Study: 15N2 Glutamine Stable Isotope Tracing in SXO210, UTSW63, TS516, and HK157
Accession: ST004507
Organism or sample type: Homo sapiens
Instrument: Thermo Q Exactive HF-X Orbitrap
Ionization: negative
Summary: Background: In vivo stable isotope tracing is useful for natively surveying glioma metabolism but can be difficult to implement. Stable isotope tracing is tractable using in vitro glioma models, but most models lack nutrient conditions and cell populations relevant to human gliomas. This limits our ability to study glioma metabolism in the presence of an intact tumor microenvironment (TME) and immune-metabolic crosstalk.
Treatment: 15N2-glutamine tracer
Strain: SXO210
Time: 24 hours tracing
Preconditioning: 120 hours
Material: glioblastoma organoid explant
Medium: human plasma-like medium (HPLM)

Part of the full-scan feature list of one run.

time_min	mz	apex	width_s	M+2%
14.27	121.055	3.4e5	10	-
14.27	310.915	1.5e5	83	-
14.27	470.895	9.4e4	6	-
14.27	251.947	7.2e4	45	-
14.29	250.948	5.6e5	105	-
14.29	137.941	2.6e5	22	-
14.29	129.056	2.0e5	112	-
14.29	102.064	1.3e5	64	-
14.29	370.936	7.7e4	30	-
14.29	127.040	6.0e4	12	-
14.31	165.022	1.0e6	24	-
14.31	225.203	1.7e5	6	-
14.31	118.009	7.0e4	15	-
14.31	99.009	7.0e4	7	-
14.33	165.015	7.8e5	22	-
14.33	165.983	1.1e5	13	-
14.33	300.491	5.9e4	29	-
14.33	344.958	5.9e4	21	-
14.33	242.967	5.5e4	74	-
14.35	165.016	8.6e5	12	-
14.35	121.026	2.1e5	7	-
14.35	407.902	2.1e5	99	-
14.35	329.925	1.4e5	21	-
14.35	185.082	6.7e4	15	-
14.37	388.892	2.1e5	103	-
14.37	119.038	8.6e4	13	-
14.37	434.928	7.3e4	42	-
14.37	138.007	6.9e4	16	-
14.39	121.005	2.7e5	8	-
14.39	222.028	1.8e5	74	-
14.39	106.041	1.5e5	5	-
14.39	109.041	1.1e5	27	-
14.39	474.867	7.8e4	29	-
14.39	327.181	7.4e4	80	-
14.39	242.985	6.9e4	15	-
14.39	510.876	6.4e4	16	-
14.39	154.966	6.2e4	23	-
14.39	310.902	6.1e4	27	-
14.41	164.980	1.2e6	14	-
14.41	121.005	3.3e5	13	-
14.41	121.032	1.7e5	12	-
14.41	119.037	1.7e5	5	-
14.41	78.919	6.7e4	10	-
14.41	257.925	5.8e4	28	-
14.41	313.053	5.8e4	10	-
14.43	94.993	8.5e5	21	-
14.43	77.040	2.4e5	12	-
14.43	119.011	1.3e5	14	-
14.43	124.040	1.1e5	12	-
14.43	84.991	8.7e4	17	-
14.45	165.026	3.2e5	8	-
14.45	165.007	2.1e5	9	-
14.45	225.205	1.8e5	9	-
14.45	125.899	1.7e5	8	-
14.45	111.020	1.7e5	67	-
14.45	76.970	1.6e5	9	-
14.45	232.937	1.4e5	87	-
14.45	334.969	7.5e4	43	-
14.45	99.009	6.6e4	7	-
14.47	165.058	1.2e6	10	-
14.47	167.025	6.8e5	13	-
14.47	154.960	3.8e5	99	-
14.47	121.054	3.2e5	9	-
14.47	165.037	2.0e5	6	-
14.47	389.892	7.1e4	8	-
14.49	406.903	9.8e5	103	-
14.49	318.858	8.5e5	7	-
14.49	114.936	3.2e5	13	-
14.49	165.034	2.2e5	9	-
14.49	165.008	2.0e5	5	-
14.49	147.947	1.7e5	13	-
14.49	129.056	1.7e5	7	-
14.49	165.005	1.5e5	10	-
14.49	116.934	1.5e5	9	-
14.49	484.880	1.3e5	14	-
14.49	340.840	1.2e5	7	-
14.49	121.039	1.1e5	7	-
14.49	196.065	7.5e4	13	-
14.49	291.084	6.7e4	14	-
14.49	356.814	6.3e4	6	-
14.51	172.970	6.0e5	97	-
14.51	123.902	5.8e5	15	-
14.51	119.037	2.4e5	15	-
14.51	165.036	2.4e5	22	-
14.51	165.057	2.3e5	3	-
14.51	398.825	1.6e5	3	-
14.51	198.909	8.1e4	5	-
14.51	121.040	7.0e4	8	-
14.51	237.125	7.0e4	6	-
14.51	138.988	6.2e4	87	-
